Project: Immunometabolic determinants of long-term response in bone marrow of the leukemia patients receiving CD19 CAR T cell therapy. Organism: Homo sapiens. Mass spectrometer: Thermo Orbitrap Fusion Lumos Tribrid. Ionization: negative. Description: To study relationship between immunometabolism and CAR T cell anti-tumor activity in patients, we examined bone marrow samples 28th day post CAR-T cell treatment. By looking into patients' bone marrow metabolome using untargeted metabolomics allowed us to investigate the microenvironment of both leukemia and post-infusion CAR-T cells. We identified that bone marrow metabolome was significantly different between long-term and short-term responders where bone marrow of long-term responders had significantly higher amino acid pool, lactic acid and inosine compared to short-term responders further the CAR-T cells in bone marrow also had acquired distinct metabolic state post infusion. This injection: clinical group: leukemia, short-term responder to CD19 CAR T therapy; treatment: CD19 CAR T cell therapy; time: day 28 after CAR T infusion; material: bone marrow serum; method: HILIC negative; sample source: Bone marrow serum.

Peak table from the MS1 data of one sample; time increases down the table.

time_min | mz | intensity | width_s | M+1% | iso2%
0.04 | 232.9754 | 4.7e5 | 1 | - | -
0.04 | 72.9931 | 2.7e5 | 16 | - | -
0.04 | 213.0557 | 1.6e5 | 2 | - | -
0.04 | 88.0040 | 1.3e5 | 6 | - | -
0.05 | 146.9660 | 1.1e6 | 4 | - | -
0.05 | 290.9688 | 4.8e5 | 6 | 12 | -
0.05 | 101.0608 | 3.8e5 | 4 | - | -
0.05 | 121.0444 | 2.9e5 | 13 | - | -
0.05 | 341.9661 | 2.8e5 | 18 | 13 | -
0.05 | 305.0821 | 2.8e5 | 2 | 21 | -
0.05 | 157.1234 | 2.7e5 | 3 | - | -
0.05 | 161.9136 | 2.3e5 | 7 | - | -
0.05 | 199.1703 | 1.9e5 | 4 | - | -
0.05 | 87.0451 | 1.7e5 | 4 | - | -
0.05 | 137.0244 | 1.6e5 | 49 | - | -
0.05 | 171.1390 | 9.9e4 | 4 | - | -
0.05 | 432.9539 | 8.6e4 | 15 | - | -
0.05 | 185.1547 | 8.2e4 | 4 | - | -
0.05 | 299.9578 | 8.0e4 | 10 | - | -
0.05 | 227.2017 | 1.1e6 | 3 | 17 | -
0.05 | 365.2674 | 7.1e5 | 5 | 24 | -
0.05 | 269.2486 | 6.9e5 | 4 | 20 | -
0.05 | 263.9399 | 5.4e5 | 44 | 13 | -
0.05 | 337.2363 | 5.4e5 | 3 | 22 | -
0.05 | 379.2522 | 4.1e5 | 3 | 25 | -
0.05 | 241.2174 | 3.3e5 | 3 | 18 | -
0.05 | 351.2208 | 2.9e5 | 3 | - | -
0.05 | 256.9611 | 2.9e5 | 25 | - | -
0.05 | 311.2957 | 2.5e5 | 7 | - | -
0.05 | 119.9469 | 2.4e5 | 45 | - | -
0.05 | 201.9061 | 2.2e5 | 13 | - | -
0.05 | 143.9914 | 2.1e5 | 46 | - | -
0.05 | 76.9700 | 1.8e5 | 48 | - | -
0.05 | 243.1795 | 1.5e5 | 48 | - | -
0.05 | 356.1716 | 1.5e5 | 44 | - | -
0.05 | 285.8879 | 1.4e5 | 47 | - | -
0.05 | 297.2799 | 1.3e5 | 7 | - | -
0.05 | 417.3226 | 1.3e5 | 12 | - | -
0.05 | 292.8915 | 1.1e5 | 17 | - | -
0.05 | 146.0247 | 1.1e5 | 46 | - | -
0.05 | 271.9630 | 1.1e5 | 19 | - | -
0.05 | 378.1536 | 1.1e5 | 44 | - | -
0.05 | 213.1859 | 1.0e5 | 4 | - | -
0.05 | 372.9720 | 8.6e4 | 7 | - | -
0.05 | 143.1077 | 8.6e4 | 4 | - | -
0.05 | 115.0764 | 8.4e4 | 6 | - | -
0.05 | 244.9759 | 8.0e4 | 7 | - | -
0.05 | 197.9632 | 8.0e4 | 14 | - | -
0.05 | 389.2911 | 7.8e4 | 7 | - | -
0.06 | 113.9942 | 1.9e5 | 3 | - | -
0.06 | 221.0307 | 1.2e5 | 27 | - | -
0.06 | 160.9354 | 1.1e5 | 44 | - | -
0.07 | 156.9909 | 1.0e5 | 47 | - | -
0.08 | 144.0455 | 2.2e5 | 49 | - | -
0.08 | 254.9611 | 1.0e5 | 45 | - | -
0.10 | 114.0196 | 1.1e5 | 48 | - | -
0.10 | 314.9280 | 9.4e4 | 24 | - | -
0.11 | 263.9497 | 3.7e5 | 45 | 13 | -
0.11 | 269.0820 | 9.8e4 | 14 | - | -
0.12 | 196.9943 | 2.8e5 | 46 | - | -
0.13 | 155.0018 | 1.1e6 | 49 | - | -
0.13 | 129.0193 | 8.0e4 | 50 | - | -
0.14 | 122.0328 | 8.5e4 | 53 | - | -
0.16 | 232.9247 | 3.5e5 | 43 | - | -
0.16 | 116.0717 | 9.4e4 | 53 | - | -
0.17 | 95.0251 | 2.3e5 | 50 | - | -
0.18 | 265.9468 | 1.3e5 | 43 | - | -
0.19 | 194.9058 | 2.4e5 | 43 | - | -
0.20 | 124.1219 | 5.2e5 | 55 | - | -
0.21 | 94.9250 | 8.3e4 | 43 | - | -
0.23 | 92.9280 | 1.3e5 | 43 | - | -
0.23 | 131.0350 | 9.8e4 | 47 | - | -
0.24 | 172.9579 | 4.4e5 | 45 | - | -
0.27 | 179.0381 | 5.4e5 | 47 | - | -
0.27 | 194.9886 | 1.1e5 | 47 | - | -
0.28 | 120.0165 | 8.0e4 | 45 | - | -
0.30 | 119.9760 | 8.7e4 | 46 | - | -
0.31 | 115.0400 | 2.2e5 | 54 | - | -
0.31 | 142.0203 | 1.3e5 | 48 | - | -
0.31 | 284.0833 | 1.2e5 | 47 | - | -
0.34 | 182.0319 | 9.2e4 | 46 | - | -
0.36 | 341.1958 | 1.0e5 | 47 | - | -
0.37 | 369.1274 | 1.0e5 | 43 | - | -
0.37 | 328.1685 | 9.1e4 | 43 | - | -
0.38 | 283.0799 | 5.5e5 | 49 | - | -
0.38 | 255.1967 | 9.7e4 | 48 | - | -
0.38 | 287.9754 | 9.3e4 | 42 | - | -
0.38 | 327.1909 | 9.0e4 | 47 | - | -
0.39 | 165.0193 | 1.2e5 | 50 | - | -
0.39 | 407.1878 | 9.2e4 | 44 | - | -
0.39 | 313.2386 | 9.0e4 | 47 | - | -
0.39 | 199.0976 | 8.0e4 | 47 | - | -
0.41 | 236.1054 | 1.2e6 | 48 | - | -
0.41 | 113.9942 | 2.0e5 | 7 | - | -
0.42 | 271.2279 | 1.4e5 | 55 | - | -
0.42 | 290.1762 | 1.2e5 | 48 | - | -
0.42 | 353.2161 | 9.2e4 | 47 | - | -
0.43 | 116.9724 | 1.4e5 | 46 | - | -
0.43 | 277.1446 | 8.0e4 | 44 | - | -
0.44 | 103.0401 | 2.1e5 | 51 | - | -
0.44 | 143.0713 | 1.4e5 | 50 | - | -
0.44 | 161.0455 | 1.1e5 | 47 | - | -
0.44 | 248.9602 | 8.6e4 | 48 | - | -
0.45 | 269.2122 | 2.9e5 | 49 | 20 | -
0.45 | 187.0976 | 1.0e5 | 47 | - | -
0.46 | 103.0037 | 2.2e5 | 47 | - | -
0.46 | 101.0244 | 2.0e5 | 48 | - | -
0.46 | 112.9916 | 7.7e4 | 46 | - | -
0.51 | 242.1762 | 1.0e6 | 48 | - | -
0.51 | 122.9757 | 1.2e5 | 46 | - | -
0.54 | 327.1803 | 2.0e5 | 48 | - | -
0.55 | 289.9923 | 3.2e5 | 55 | - | -
0.55 | 265.0748 | 1.6e5 | 48 | - | -
0.55 | 311.1853 | 8.9e4 | 43 | - | -
0.56 | 227.9732 | 1.9e5 | 56 | - | -
0.56 | 237.1088 | 1.5e5 | 46 | - | -
0.56 | 351.1345 | 9.8e4 | 44 | - | -
0.56 | 185.0819 | 9.7e4 | 46 | - | -
0.56 | 171.0275 | 9.6e4 | 46 | - | -
0.56 | 299.0748 | 8.4e4 | 45 | - | -
0.58 | 292.1918 | 1.2e5 | 47 | - | -
0.59 | 138.0196 | 1.7e5 | 55 | - | -
0.59 | 160.9115 | 1.2e5 | 50 | - | -
0.59 | 136.9912 | 1.1e5 | 48 | - | -
0.60 | 221.1547 | 1.0e6 | 48 | - | -
0.60 | 206.1549 | 1.1e5 | 48 | - | -
0.60 | 160.9433 | 8.9e4 | 39 | - | -
0.61 | 313.1750 | 9.4e4 | 48 | - | -
0.63 | 228.1605 | 2.3e5 | 48 | - | -
0.63 | 329.1526 | 1.0e5 | 43 | - | -
0.63 | 285.2072 | 8.3e4 | 43 | - | -
0.63 | 215.0924 | 8.4e4 | 46 | - | -
0.63 | 151.0708 | 7.8e4 | 41 | - | -
0.64 | 102.0097 | 2.7e5 | 9 | - | -
0.64 | 93.0094 | 1.8e5 | 14 | - | -
0.65 | 113.9889 | 2.9e5 | 55 | - | -
0.66 | 222.1581 | 1.6e5 | 47 | - | -
0.67 | 171.0775 | 1.7e5 | 54 | - | -
0.67 | 229.1445 | 1.0e5 | 48 | - | -
0.67 | 118.9327 | 8.0e4 | 44 | - | -
0.69 | 114.9492 | 1.4e5 | 44 | - | -
0.69 | 214.1448 | 9.4e4 | 47 | - | -
0.69 | 174.9340 | 9.0e4 | 52 | - | -
0.70 | 498.9307 | 1.1e6 | 3 | 10 | -
0.70 | 112.0153 | 4.2e5 | 48 | - | -
0.70 | 375.1791 | 2.3e5 | 46 | - | -
0.70 | 115.0036 | 1.9e5 | 47 | - | -
0.70 | 217.0423 | 1.4e5 | 48 | - | -
0.70 | 104.0099 | 9.6e4 | 41 | - | -
0.70 | 319.2312 | 8.8e4 | 32 | - | -
0.70 | 116.0099 | 8.5e4 | 40 | - | -
0.71 | 288.0026 | 1.7e5 | 55 | - | -
0.71 | 288.0128 | 1.5e5 | 48 | - | -
0.71 | 159.9427 | 1.2e5 | 54 | - | -
0.71 | 393.1720 | 1.1e5 | 45 | - | -
0.73 | 253.0830 | 4.4e5 | 3 | - | -
0.73 | 169.0870 | 9.3e4 | 47 | - | -
0.74 | 288.0088 | 2.1e5 | 46 | - | -
0.74 | 113.9942 | 1.5e5 | 14 | - | -
0.74 | 275.0594 | 1.5e5 | 3 | - | -
0.74 | 158.9450 | 1.4e5 | 46 | - | -
0.74 | 186.1136 | 1.3e5 | 47 | - | -
0.74 | 337.0388 | 1.3e5 | 4 | - | -
0.74 | 158.9431 | 9.4e4 | 35 | - | -
0.74 | 100.9461 | 8.7e4 | 3 | - | -
0.75 | 285.0074 | 1.2e6 | 3 | 10 | -
0.75 | 254.0129 | 9.0e5 | 4 | 14 | -
0.75 | 299.0229 | 7.6e5 | 4 | 12 | -
0.75 | 285.0438 | 3.4e5 | 4 | - | -
0.75 | 323.0232 | 3.0e5 | 4 | - | -
0.75 | 98.9490 | 3.0e5 | 4 | - | -
0.75 | 432.0596 | 2.2e5 | 2 | - | -
0.75 | 213.1496 | 1.5e5 | 55 | - | -
0.75 | 174.0560 | 1.0e5 | 4 | - | -
0.75 | 257.9836 | 9.4e4 | 45 | - | -
0.76 | 308.8404 | 1.3e6 | 3 | - | -
0.76 | 495.3154 | 9.9e5 | 3 | 30 | -
0.76 | 222.9739 | 6.7e5 | 3 | - | -
0.76 | 489.2779 | 6.4e5 | 3 | 28 | -
0.76 | 280.9523 | 5.0e5 | 3 | - | -
0.76 | 182.9886 | 3.5e5 | 60 | - | -
0.76 | 203.0105 | 3.3e5 | 5 | - | -
0.76 | 239.0674 | 3.3e5 | 3 | - | -
0.76 | 234.9743 | 2.7e5 | 6 | - | -
0.76 | 222.9917 | 2.5e5 | 4 | - | -
0.76 | 224.9354 | 2.4e5 | 2 | - | -
0.76 | 203.0076 | 2.1e5 | 5 | - | -
0.76 | 161.9866 | 2.1e5 | 3 | - | -
0.76 | 165.0556 | 2.0e5 | 6 | - | -
0.76 | 193.0505 | 1.6e5 | 5 | - | -
0.76 | 179.0713 | 1.4e5 | 5 | - | -
0.76 | 315.0181 | 1.3e5 | 7 | - | -
0.76 | 313.0023 | 1.1e5 | 6 | - | -
0.76 | 299.0591 | 1.0e5 | 3 | - | -
0.77 | 231.0332 | 7.6e5 | 4 | - | -
0.77 | 355.0494 | 5.4e5 | 2 | - | -
0.77 | 254.9969 | 5.4e5 | 5 | - | -
0.77 | 279.0163 | 2.4e5 | 4 | - | -
0.77 | 189.0556 | 2.3e5 | 3 | - | -
0.77 | 283.1104 | 1.3e5 | 3 | - | -
0.77 | 339.0179 | 1.1e5 | 5 | - | -
0.77 | 193.0141 | 1.0e5 | 2 | - | -
0.78 | 211.0247 | 1.2e6 | 3 | - | -
0.78 | 137.0607 | 9.0e5 | 3 | - | -
0.78 | 149.0607 | 8.0e5 | 3 | - | -
0.78 | 164.0352 | 7.6e5 | 5 | - | -
0.78 | 278.9968 | 5.5e5 | 3 | - | -
0.78 | 394.1329 | 5.2e5 | 2 | - | -
0.78 | 98.9557 | 5.2e5 | 3 | - | -
0.78 | 272.9896 | 4.6e5 | 4 | - | -
0.78 | 297.0074 | 4.0e5 | 5 | - | -
0.78 | 129.0156 | 3.7e5 | 2 | - | -
0.78 | 267.0331 | 3.0e5 | 3 | - | -
0.78 | 238.0179 | 2.6e5 | 3 | - | -
0.78 | 311.0594 | 1.9e5 | 3 | - | -
0.78 | 294.9917 | 9.5e4 | 2 | - | -
0.78 | 353.0338 | 8.7e4 | 6 | - | -
0.79 | 261.0073 | 1.1e6 | 5 | 10 | 39
0.79 | 406.1331 | 1.0e6 | 3 | 20 | -
0.79 | 135.0451 | 7.4e5 | 3 | - | -
0.79 | 163.0400 | 7.1e5 | 3 | - | -
0.79 | 410.1641 | 5.7e5 | 2 | - | -
0.79 | 492.8444 | 4.6e5 | 2 | - | -
0.79 | 408.1487 | 2.3e5 | 3 | - | -
0.79 | 123.0087 | 2.1e5 | 9 | - | -
0.79 | 301.0022 | 1.9e5 | 6 | - | -
0.79 | 311.0230 | 1.9e5 | 8 | - | -
0.79 | 124.0164 | 1.9e5 | 3 | - | -
0.79 | 177.0556 | 1.9e5 | 4 | - | -
0.79 | 301.0387 | 1.9e5 | 8 | - | -
0.79 | 293.0127 | 1.8e5 | 5 | - | -
0.79 | 258.9741 | 1.4e5 | 5 | - | -
0.79 | 196.0073 | 1.2e5 | 2 | - | -
0.79 | 424.1786 | 1.0e5 | 7 | - | -
0.79 | 309.0074 | 8.3e4 | 3 | - | -
0.79 | 95.9522 | 8.2e4 | 5 | - | -
0.80 | 307.0282 | 9.3e5 | 3 | - | -
0.80 | 123.0451 | 8.5e5 | 5 | - | -
0.80 | 278.9158 | 7.9e5 | 3 | - | -
0.80 | 227.0383 | 6.5e5 | 3 | - | -
0.80 | 368.9765 | 5.7e5 | 2 | - | -
0.80 | 291.0362 | 4.6e5 | 3 | - | -
0.80 | 339.0543 | 3.8e5 | 3 | - | -
0.80 | 412.9666 | 3.1e5 | 2 | - | -
0.80 | 432.0142 | 2.4e5 | 2 | - | -
0.80 | 249.0008 | 2.2e5 | 3 | - | -
0.80 | 247.0280 | 1.8e5 | 5 | - | -
0.81 | 309.0439 | 4.9e5 | 4 | - | -
0.81 | 259.0643 | 3.0e5 | 3 | - | -
0.81 | 365.0709 | 1.3e5 | 5 | - | -
0.81 | 180.8906 | 1.0e5 | 2 | - | -
0.81 | 400.9620 | 8.3e5 | 2 | - | -
0.81 | 464.0042 | 6.9e5 | 2 | - | -
0.81 | 246.9917 | 6.6e5 | 5 | - | -
0.81 | 248.9896 | 5.1e5 | 3 | - | -
0.81 | 239.0019 | 4.9e5 | 4 | - | -
0.81 | 108.0216 | 4.3e5 | 3 | - | -
0.81 | 133.0658 | 3.5e5 | 2 | - | -
0.81 | 268.9430 | 3.3e5 | 2 | - | -
0.81 | 350.0705 | 2.8e5 | 3 | - | -
0.81 | 105.9201 | 2.6e5 | 3 | - | -
0.81 | 396.1479 | 2.6e5 | 6 | - | -
0.81 | 215.0381 | 2.3e5 | 2 | - | -
0.81 | 287.0042 | 1.8e5 | 9 | - | -
0.81 | 288.9114 | 1.7e5 | 2 | - | -
0.81 | 244.9760 | 1.4e5 | 3 | - | -
0.81 | 217.0867 | 1.0e5 | 3 | - | -
0.82 | 287.0231 | 8.9e5 | 3 | - | -
0.82 | 203.0713 | 8.8e5 | 2 | - | -
0.82 | 119.0502 | 7.3e5 | 2 | - | -
0.82 | 218.9791 | 6.9e5 | 2 | - | -
0.82 | 367.2279 | 6.9e5 | 3 | - | -
0.82 | 253.0175 | 5.7e5 | 5 | - | -
0.82 | 270.9916 | 4.0e5 | 4 | - | -
0.82 | 268.0285 | 3.7e5 | 3 | - | -
0.82 | 151.0401 | 3.5e5 | 10 | - | -
0.82 | 191.0016 | 2.8e5 | 4 | - | -
0.82 | 281.0125 | 2.4e5 | 3 | - | -
0.82 | 258.8642 | 8.1e4 | 8 | - | -
0.83 | 354.1019 | 1.1e6 | 2 | - | -
0.83 | 230.0129 | 8.7e5 | 3 | - | -
0.83 | 161.0244 | 8.4e5 | 2 | - | -
0.83 | 201.9816 | 7.2e5 | 12 | - | -
0.83 | 272.1292 | 5.1e5 | 2 | - | -
0.83 | 295.0281 | 4.3e5 | 7 | - | -
0.83 | 313.0389 | 3.6e5 | 7 | - | -
0.83 | 333.0440 | 3.4e5 | 2 | - | -
0.83 | 266.0131 | 2.7e5 | 5 | - | -
0.83 | 122.0247 | 2.5e5 | 9 | - | -
0.83 | 319.0493 | 2.1e5 | 2 | - | -
0.84 | 148.0529 | 1.3e6 | 2 | - | -
0.84 | 212.0022 | 1.0e6 | 2 | - | -
0.84 | 241.0177 | 9.6e5 | 3 | - | -
0.84 | 80.9652 | 9.6e5 | 3 | - | -
0.84 | 286.9322 | 7.6e5 | 2 | - | -
0.84 | 163.0764 | 6.6e5 | 55 | - | -
0.84 | 176.9865 | 5.5e5 | 2 | - | -
0.84 | 279.1634 | 5.5e5 | 3 | - | -
0.84 | 263.0231 | 5.2e5 | 3 | - | -
0.84 | 502.8655 | 5.0e5 | 2 | - | -
0.84 | 180.8828 | 2.8e5 | 4 | - | -
0.84 | 178.9937 | 2.4e5 | 8 | - | -
0.84 | 157.0870 | 2.1e5 | 55 | - | -
0.84 | 111.9473 | 1.8e5 | 4 | - | -
0.84 | 177.8882 | 1.7e5 | 3 | - | -
0.84 | 158.9119 | 1.7e5 | 6 | - | -
0.84 | 303.0180 | 1.6e5 | 10 | - | -
0.84 | 256.9763 | 1.6e5 | 7 | - | -
0.84 | 185.1184 | 1.5e5 | 54 | - | -
0.84 | 139.0400 | 1.4e5 | 6 | - | -
0.85 | 227.0020 | 1.2e6 | 2 | - | -
0.85 | 266.9638 | 1.1e6 | 2 | - | -
0.85 | 289.0388 | 9.5e5 | 4 | - | -
0.85 | 192.9633 | 5.0e5 | 2 | - | -
0.85 | 382.9879 | 4.3e5 | 3 | - | -
0.85 | 369.8233 | 4.3e5 | 2 | - | -
0.85 | 81.9531 | 3.1e5 | 4 | - | -
0.85 | 184.2913 | 2.0e5 | 2 | - | -
0.86 | 493.3364 | 8.0e5 | 2 | - | -
0.87 | 521.3310 | 7.0e5 | 3 | 33 | -
0.87 | 216.0335 | 6.0e5 | 2 | - | -
0.87 | 216.9812 | 5.6e5 | 5 | - | -
0.87 | 135.0088 | 4.1e5 | 2 | - | -
0.87 | 353.2004 | 3.4e5 | 2 | - | -
0.87 | 234.0159 | 1.8e5 | 5 | - | -
0.87 | 239.9974 | 1.6e5 | 4 | - | -
0.87 | 291.0182 | 8.8e4 | 7 | - | -
0.88 | 203.9971 | 1.2e6 | 3 | - | -
0.88 | 166.0404 | 8.0e5 | 3 | - | -
0.88 | 93.0013 | 6.9e5 | 3 | - | -
0.88 | 74.9907 | 5.1e5 | 3 | - | -
0.88 | 317.0339 | 4.0e5 | 6 | - | -
0.88 | 399.0972 | 2.3e5 | 5 | - | -
0.88 | 150.0092 | 2.2e5 | 3 | - | -
0.88 | 75.9622 | 2.2e5 | 3 | - | -
0.88 | 199.8812 | 1.7e5 | 3 | - | -
0.88 | 519.3155 | 1.7e5 | 2 | - | -
0.88 | 92.0216 | 1.0e5 | 2 | - | -
0.89 | 157.9010 | 1.3e6 | 3 | - | -
0.89 | 355.0892 | 1.1e6 | 5 | 24 | 16
0.89 | 134.8946 | 1.1e6 | 6 | - | -
0.89 | 241.0567 | 9.8e5 | 3 | - | -
0.89 | 209.0852 | 6.9e5 | 2 | - | -
0.89 | 281.0701 | 4.4e5 | 3 | - | -
0.89 | 162.9824 | 4.4e5 | 2 | - | -
0.89 | 338.0706 | 3.7e5 | 3 | - | -
0.89 | 560.9071 | 3.7e5 | 3 | - | -
0.89 | 136.8917 | 3.3e5 | 5 | - | -
0.89 | 503.1269 | 2.8e5 | 3 | - | -
0.89 | 216.8537 | 2.4e5 | 25 | - | -
0.89 | 341.9662 | 2.3e5 | 6 | - | -
0.89 | 118.9925 | 1.7e5 | 3 | - | -
0.89 | 194.9601 | 1.7e5 | 6 | - | -
0.89 | 515.1266 | 1.5e5 | 3 | - | -
0.89 | 158.9011 | 1.3e5 | 2 | - | -
0.89 | 263.9496 | 1.2e5 | 3 | - | -
0.89 | 135.8948 | 1.2e5 | 3 | - | -
0.90 | 294.8434 | 8.0e5 | 2 | - | -
0.90 | 112.9883 | 5.8e5 | 4 | - | -
0.90 | 327.0524 | 4.0e5 | 2 | - | -
0.90 | 213.9815 | 2.0e5 | 4 | - | -
0.90 | 461.3640 | 1.4e5 | 3 | - | -
0.90 | 194.9885 | 1.0e5 | 5 | - | -
0.90 | 196.9944 | 9.6e4 | 3 | - | -
0.91 | 429.1081 | 1.1e6 | 3 | 29 | -
0.91 | 155.0017 | 6.7e5 | 5 | - | -
0.91 | 394.0537 | 6.3e5 | 2 | - | -
0.91 | 351.1637 | 5.9e5 | 2 | - | -
0.91 | 443.2478 | 5.3e5 | 2 | - | -
0.91 | 366.1017 | 4.2e5 | 2 | - | -
0.91 | 179.0381 | 3.3e5 | 5 | - | -
0.91 | 225.0078 | 2.3e5 | 3 | - | -
0.91 | 383.2591 | 1.3e5 | 2 | - | -
0.91 | 235.1012 | 1.1e5 | 2 | - | -
0.91 | 441.1081 | 8.1e4 | 3 | - | -
0.92 | 233.1548 | 1.2e6 | 3 | - | -
0.92 | 445.3692 | 1.0e6 | 2 | - | -
0.92 | 491.2840 | 1.0e6 | 2 | - | -
0.92 | 311.9748 | 9.6e5 | 2 | - | -
0.92 | 391.1797 | 7.7e5 | 2 | - | -
0.92 | 271.9847 | 3.8e5 | 6 | - | -
0.92 | 288.0185 | 3.1e5 | 2 | - | -
0.92 | 481.2995 | 2.8e5 | 3 | - | -
0.92 | 353.2160 | 2.1e5 | 3 | - | -
0.92 | 329.0339 | 1.4e5 | 3 | - | -
0.92 | 292.1921 | 1.3e5 | 5 | - | -
0.92 | 327.0754 | 1.1e5 | 3 | - | -
0.92 | 180.8788 | 9.8e4 | 3 | - | -
0.92 | 229.1448 | 9.4e4 | 3 | - | -
0.93 | 495.2792 | 5.8e5 | 3 | - | -
0.93 | 172.9579 | 5.0e5 | 2 | - | -
0.93 | 235.1214 | 3.3e5 | 6 | - | -
0.93 | 373.0453 | 3.2e5 | 3 | - | -
0.93 | 352.2133 | 2.5e5 | 6 | - | -
0.93 | 112.9895 | 2.3e5 | 6 | - | -
0.93 | 277.1444 | 2.1e5 | 5 | - | -
0.93 | 310.1750 | 1.8e5 | 3 | - | -
0.93 | 89.0265 | 1.5e5 | 15 | - | -
0.93 | 265.0749 | 1.4e5 | 5 | - | -
0.93 | 255.1966 | 8.3e4 | 3 | - | -
